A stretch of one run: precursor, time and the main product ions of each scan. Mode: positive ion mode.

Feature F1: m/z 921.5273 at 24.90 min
	pk 440.199 30
	pk 441.206 31
	pk 464.177 36
	pk 483.216 46
	pk 485.195 34
	pk 487.211 41
	pk 493.178 50
	pk 494.182 32
	pk 496.164 32
	pk 504.171 35
	pk 507.155 57
	pk 509.172 47
	pk 510.179 29
	pk 519.194 44
	pk 520.166 48
	pk 521.169 36
	pk 522.181 58
	pk 523.186 66
	pk 537.203 139
	pk 538.208 60
	pk 539.203 54
	pk 549.205 35
	pk 593.194 32
	pk 625.221 999
	pk 626.224 392
	pk 627.219 327
	pk 628.220 105
	pk 641.216 35
	pk 642.222 62
	pk 643.230 300
	pk 644.234 151
	pk 645.227 118
	pk 903.516 127
	pk 904.521 98
	pk 905.519 75
	pk 921.528 61

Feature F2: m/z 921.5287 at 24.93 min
	pk 427.192 28
	pk 464.176 44
	pk 475.211 30
	pk 478.191 39
	pk 483.218 46
	pk 487.213 33
	pk 493.178 47
	pk 495.158 41
	pk 496.165 39
	pk 504.172 36
	pk 507.158 41
	pk 509.172 40
	pk 513.226 30
	pk 519.193 42
	pk 521.174 36
	pk 522.182 69
	pk 523.186 67
	pk 537.205 120
	pk 538.208 52
	pk 539.203 49
	pk 565.201 31
	pk 593.194 33
	pk 625.221 999
	pk 626.224 379
	pk 627.220 322
	pk 628.222 90
	pk 641.214 33
	pk 642.223 65
	pk 643.230 341
	pk 644.234 135
	pk 645.230 134
	pk 646.230 28
	pk 903.517 146
	pk 904.519 97
	pk 905.517 58
	pk 921.527 64

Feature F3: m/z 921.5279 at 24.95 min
	pk 426.184 31
	pk 440.199 40
	pk 449.154 39
	pk 464.176 56
	pk 483.218 57
	pk 487.214 32
	pk 491.200 34
	pk 493.179 49
	pk 494.186 54
	pk 495.159 40
	pk 496.167 45
	pk 501.229 32
	pk 507.159 56
	pk 509.173 57
	pk 519.193 35
	pk 522.182 86
	pk 523.187 63
	pk 537.206 142
	pk 538.209 37
	pk 539.206 48
	pk 565.198 38
	pk 593.196 35
	pk 625.221 999
	pk 626.224 396
	pk 627.220 363
	pk 628.223 113
	pk 642.221 60
	pk 643.231 336
	pk 644.234 159
	pk 645.230 121
	pk 646.232 38
	pk 903.517 135
	pk 904.521 96
	pk 905.518 71
	pk 906.518 31
	pk 921.528 60

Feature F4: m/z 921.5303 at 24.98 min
	pk 455.223 44
	pk 464.176 38
	pk 468.195 35
	pk 478.192 40
	pk 483.218 48
	pk 487.213 50
	pk 493.179 67
	pk 494.185 43
	pk 495.158 47
	pk 499.213 35
	pk 504.171 50
	pk 507.158 42
	pk 509.173 52
	pk 519.194 48
	pk 520.166 36
	pk 521.173 47
	pk 522.181 67
	pk 523.187 69
	pk 524.184 35
	pk 537.205 154
	pk 538.209 59
	pk 539.206 50
	pk 625.221 999
	pk 626.225 419
	pk 627.220 368
	pk 628.222 122
	pk 641.218 37
	pk 642.224 74
	pk 643.232 346
	pk 644.234 135
	pk 645.230 124
	pk 903.519 149
	pk 904.523 103
	pk 905.517 77
	pk 906.519 35
	pk 921.529 77

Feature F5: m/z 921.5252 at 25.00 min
	pk 441.206 31
	pk 464.176 37
	pk 478.190 35
	pk 483.216 50
	pk 487.211 35
	pk 493.177 46
	pk 494.184 31
	pk 495.159 40
	pk 496.163 33
	pk 499.211 34
	pk 507.158 43
	pk 509.170 35
	pk 519.193 37
	pk 520.164 45
	pk 521.174 41
	pk 522.181 69
	pk 523.187 56
	pk 524.184 33
	pk 537.204 131
	pk 538.207 48
	pk 539.202 45
	pk 565.198 34
	pk 625.221 999
	pk 626.224 383
	pk 627.219 361
	pk 628.221 85
	pk 641.217 41
	pk 642.221 79
	pk 643.230 384
	pk 644.232 143
	pk 645.229 124
	pk 903.516 142
	pk 904.519 101
	pk 905.518 66
	pk 906.523 35
	pk 921.527 65

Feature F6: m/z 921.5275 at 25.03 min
	pk 427.190 36
	pk 440.199 32
	pk 464.175 50
	pk 478.190 34
	pk 483.216 52
	pk 484.224 36
	pk 487.212 38
	pk 493.177 52
	pk 494.185 44
	pk 495.160 36
	pk 496.166 42
	pk 507.157 49
	pk 509.173 51
	pk 519.193 38
	pk 520.164 33
	pk 521.173 38
	pk 522.179 71
	pk 523.187 54
	pk 524.189 35
	pk 537.204 142
	pk 538.208 61
	pk 539.203 45
	pk 593.193 40
	pk 625.220 999
	pk 626.223 356
	pk 627.219 311
	pk 628.222 111
	pk 641.216 37
	pk 642.221 59
	pk 643.230 350
	pk 644.233 139
	pk 645.229 121
	pk 903.517 154
	pk 904.520 97
	pk 905.519 82
	pk 921.527 67

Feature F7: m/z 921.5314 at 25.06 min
	pk 456.228 30
	pk 464.175 44
	pk 478.191 33
	pk 483.218 49
	pk 487.212 33
	pk 493.178 45
	pk 494.185 46
	pk 496.169 30
	pk 504.170 31
	pk 507.156 43
	pk 509.172 57
	pk 519.195 46
	pk 520.165 34
	pk 521.171 37
	pk 522.180 66
	pk 523.188 54
	pk 524.187 31
	pk 537.205 140
	pk 538.209 55
	pk 539.203 41
	pk 565.199 34
	pk 593.194 29
	pk 625.221 999
	pk 626.224 397
	pk 627.220 346
	pk 628.222 102
	pk 641.215 37
	pk 642.224 71
	pk 643.231 355
	pk 644.234 159
	pk 645.230 149
	pk 646.232 49
	pk 903.517 137
	pk 904.521 109
	pk 905.518 72
	pk 921.526 62

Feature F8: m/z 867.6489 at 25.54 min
	pk 417.207 54
	pk 431.186 146
	pk 431.223 45
	pk 432.194 28
	pk 432.231 29
	pk 433.204 23
	pk 433.239 175
	pk 434.245 42
	pk 444.194 28
	pk 445.202 201
	pk 445.239 40
	pk 446.209 116
	pk 446.250 23
	pk 447.217 89
	pk 459.218 395
	pk 459.254 25
	pk 460.225 434
	pk 461.233 276
	pk 462.237 28
	pk 473.232 74
	pk 476.220 22
	pk 476.260 27
	pk 477.227 23
	pk 487.250 25
	pk 491.243 39
	pk 505.222 144
	pk 505.259 39
	pk 517.223 29
	pk 518.230 25
	pk 519.239 49
	pk 533.254 335
	pk 534.256 28
	pk 592.269 174
	pk 593.275 999
	pk 594.280 72
	pk 867.647 67

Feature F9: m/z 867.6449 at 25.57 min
	pk 417.206 58
	pk 431.187 171
	pk 431.222 62
	pk 432.193 59
	pk 433.238 237
	pk 445.202 231
	pk 445.239 65
	pk 446.210 113
	pk 447.217 143
	pk 459.218 476
	pk 460.225 467
	pk 461.233 317
	pk 473.234 87
	pk 505.223 118
	pk 519.238 51
	pk 533.255 405
	pk 592.267 175
	pk 593.276 999
	pk 594.278 92
	pk 867.645 190

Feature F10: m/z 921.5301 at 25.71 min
	pk 483.218 49
	pk 487.213 60
	pk 494.186 61
	pk 495.159 81
	pk 496.165 60
	pk 507.158 70
	pk 509.173 117
	pk 510.181 51
	pk 521.174 54
	pk 522.180 92
	pk 523.188 117
	pk 537.205 246
	pk 538.211 101
	pk 539.205 69
	pk 555.217 61
	pk 583.212 49
	pk 625.221 203
	pk 626.225 83
	pk 627.217 85
	pk 642.223 114
	pk 643.231 999
	pk 644.234 389
	pk 645.231 395
	pk 646.233 124
	pk 851.708 83
	pk 921.530 421

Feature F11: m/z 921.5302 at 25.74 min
	pk 474.204 49
	pk 487.213 55
	pk 495.159 73
	pk 496.165 84
	pk 497.163 47
	pk 509.173 67
	pk 521.173 80
	pk 522.180 111
	pk 523.187 88
	pk 525.185 65
	pk 534.180 47
	pk 537.206 275
	pk 538.208 80
	pk 539.204 77
	pk 625.221 262
	pk 626.222 105
	pk 627.220 80
	pk 641.216 52
	pk 642.223 132
	pk 643.232 999
	pk 644.234 385
	pk 645.231 342
	pk 646.234 85
	pk 851.712 82
	pk 921.530 393

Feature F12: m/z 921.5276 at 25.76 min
	pk 475.211 47
	pk 493.179 48
	pk 495.157 47
	pk 507.156 91
	pk 509.174 75
	pk 521.174 49
	pk 522.181 91
	pk 523.188 87
	pk 537.204 174
	pk 538.209 85
	pk 539.201 76
	pk 625.221 300
	pk 626.226 119
	pk 627.220 108
	pk 641.220 49
	pk 642.223 153
	pk 643.232 999
	pk 644.235 379
	pk 645.231 353
	pk 646.233 65
	pk 851.709 89
	pk 852.714 59
	pk 921.529 401

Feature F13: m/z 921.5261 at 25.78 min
	pk 473.198 64
	pk 487.212 60
	pk 488.217 53
	pk 495.158 94
	pk 496.164 80
	pk 499.210 62
	pk 507.156 76
	pk 509.172 105
	pk 510.178 56
	pk 520.167 57
	pk 522.180 69
	pk 523.186 120
	pk 524.187 62
	pk 537.203 220
	pk 538.206 105
	pk 539.204 73
	pk 625.221 343
	pk 626.225 117
	pk 627.219 91
	pk 642.222 167
	pk 643.231 999
	pk 644.234 496
	pk 645.229 431
	pk 646.232 85
	pk 851.709 68
	pk 921.528 512

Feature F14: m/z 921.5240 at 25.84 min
	pk 459.216 49
	pk 487.212 52
	pk 493.180 60
	pk 494.184 48
	pk 495.158 102
	pk 496.165 78
	pk 507.157 75
	pk 509.171 81
	pk 522.180 108
	pk 523.187 103
	pk 524.184 66
	pk 537.204 227
	pk 538.208 100
	pk 539.202 74
	pk 625.219 255
	pk 626.223 97
	pk 627.218 89
	pk 641.215 64
	pk 642.222 123
	pk 643.230 999
	pk 644.232 333
	pk 645.230 366
	pk 646.231 100
	pk 851.707 106
	pk 852.714 56
	pk 921.527 448

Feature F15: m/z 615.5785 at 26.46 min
	pk 615.578 999

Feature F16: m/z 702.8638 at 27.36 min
	pk 90.977 419
	pk 158.964 131
	pk 226.952 999
	pk 227.956 31
	pk 294.939 112
	pk 362.927 220
	pk 430.915 83

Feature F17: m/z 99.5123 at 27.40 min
	pk 55.934 88
	pk 57.935 205
	pk 59.930 140
	pk 68.994 62
	pk 72.937 454
	pk 74.937 71
	pk 77.999 368
	pk 78.999 261
	pk 79.996 58
	pk 81.937 174
	pk 82.997 224
	pk 83.997 57
	pk 87.004 999
	pk 88.004 506
	pk 89.002 255
	pk 96.010 185
	pk 97.010 413
	pk 98.007 178

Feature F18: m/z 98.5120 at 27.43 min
	pk 55.935 92
	pk 57.935 106
	pk 59.930 40
	pk 68.993 54
	pk 70.942 24
	pk 72.937 417
	pk 74.937 33
	pk 77.999 417
	pk 78.999 124
	pk 79.996 30
	pk 80.941 29
	pk 81.937 262
	pk 82.996 169
	pk 83.997 38
	pk 86.007 26
	pk 87.004 999
	pk 88.004 251
	pk 89.002 74
	pk 90.948 41
	pk 96.009 188
	pk 97.000 23
	pk 97.010 166

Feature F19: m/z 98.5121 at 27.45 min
	pk 55.934 86
	pk 57.935 50
	pk 68.993 54
	pk 72.937 369
	pk 74.938 21
	pk 77.001 25
	pk 77.999 475
	pk 78.999 72
	pk 79.997 22
	pk 81.937 189
	pk 82.996 188
	pk 86.006 48
	pk 87.004 999
	pk 88.004 149
	pk 89.002 38
	pk 90.948 30
	pk 95.953 22
	pk 96.009 151
	pk 96.999 30
	pk 97.010 80

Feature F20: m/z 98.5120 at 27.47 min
	pk 55.934 47
	pk 68.993 88
	pk 72.937 282
	pk 77.001 32
	pk 77.999 558
	pk 78.999 49
	pk 81.937 147
	pk 82.996 307
	pk 86.007 47
	pk 87.004 999
	pk 88.004 105
	pk 89.002 31
	pk 96.009 141
	pk 97.000 49
	pk 97.009 65

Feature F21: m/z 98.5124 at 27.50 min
	pk 55.934 38
	pk 68.993 105
	pk 72.937 270
	pk 77.001 31
	pk 77.999 565
	pk 78.999 43
	pk 81.937 179
	pk 82.996 287
	pk 86.006 39
	pk 87.004 999
	pk 88.004 59
	pk 89.002 24
	pk 96.009 129
	pk 97.000 52
	pk 97.010 49

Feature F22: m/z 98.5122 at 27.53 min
	pk 55.935 44
	pk 68.993 93
	pk 72.937 308
	pk 77.001 29
	pk 77.999 556
	pk 78.999 36
	pk 81.938 157
	pk 82.997 268
	pk 86.007 50
	pk 87.004 999
	pk 88.004 63
	pk 90.948 25
	pk 96.009 155
	pk 97.000 42
	pk 97.009 43

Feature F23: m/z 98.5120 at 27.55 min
	pk 55.934 36
	pk 68.993 100
	pk 72.937 253
	pk 77.001 27
	pk 77.999 574
	pk 78.999 43
	pk 81.937 175
	pk 82.997 309
	pk 86.007 53
	pk 87.004 999
	pk 88.004 56
	pk 90.948 23
	pk 96.009 125
	pk 97.000 47
	pk 97.009 28

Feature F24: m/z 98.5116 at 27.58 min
	pk 55.934 103
	pk 57.935 25
	pk 68.993 73
	pk 70.942 22
	pk 72.937 430
	pk 77.001 31
	pk 77.999 451
	pk 78.999 24
	pk 81.937 241
	pk 82.996 238
	pk 86.006 53
	pk 87.004 999
	pk 88.005 52
	pk 90.948 31
	pk 96.009 167
	pk 97.000 30
	pk 97.009 37

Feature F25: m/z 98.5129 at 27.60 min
	pk 55.934 90
	pk 68.993 69
	pk 70.942 27
	pk 72.937 429
	pk 77.001 33
	pk 77.999 539
	pk 78.999 29
	pk 81.937 224
	pk 82.996 298
	pk 86.006 47
	pk 87.004 999
	pk 88.004 56
	pk 90.948 27
	pk 96.009 174
	pk 97.000 50
	pk 97.009 28

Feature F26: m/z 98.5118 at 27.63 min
	pk 55.934 89
	pk 57.935 26
	pk 68.994 59
	pk 72.937 393
	pk 77.001 21
	pk 77.999 411
	pk 81.938 252
	pk 82.997 182
	pk 86.007 42
	pk 87.004 999
	pk 88.004 68
	pk 90.947 35
	pk 96.009 140
	pk 97.000 38
	pk 97.010 44

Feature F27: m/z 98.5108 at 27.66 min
	pk 55.934 53
	pk 68.994 96
	pk 72.937 306
	pk 77.001 26
	pk 77.999 562
	pk 78.999 44
	pk 81.937 165
	pk 82.996 299
	pk 86.006 53
	pk 87.004 999
	pk 88.004 42
	pk 90.948 24
	pk 96.009 159
	pk 97.000 45
	pk 97.010 37

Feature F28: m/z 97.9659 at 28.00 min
	pk 55.935 77
	pk 72.937 350
	pk 77.999 363
	pk 81.938 212
	pk 82.996 138
	pk 86.007 49
	pk 87.004 999
	pk 88.004 63
	pk 96.010 233

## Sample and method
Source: Pseudo-nitzschia multistriata
MS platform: Bruker Daltonics maXis series
Study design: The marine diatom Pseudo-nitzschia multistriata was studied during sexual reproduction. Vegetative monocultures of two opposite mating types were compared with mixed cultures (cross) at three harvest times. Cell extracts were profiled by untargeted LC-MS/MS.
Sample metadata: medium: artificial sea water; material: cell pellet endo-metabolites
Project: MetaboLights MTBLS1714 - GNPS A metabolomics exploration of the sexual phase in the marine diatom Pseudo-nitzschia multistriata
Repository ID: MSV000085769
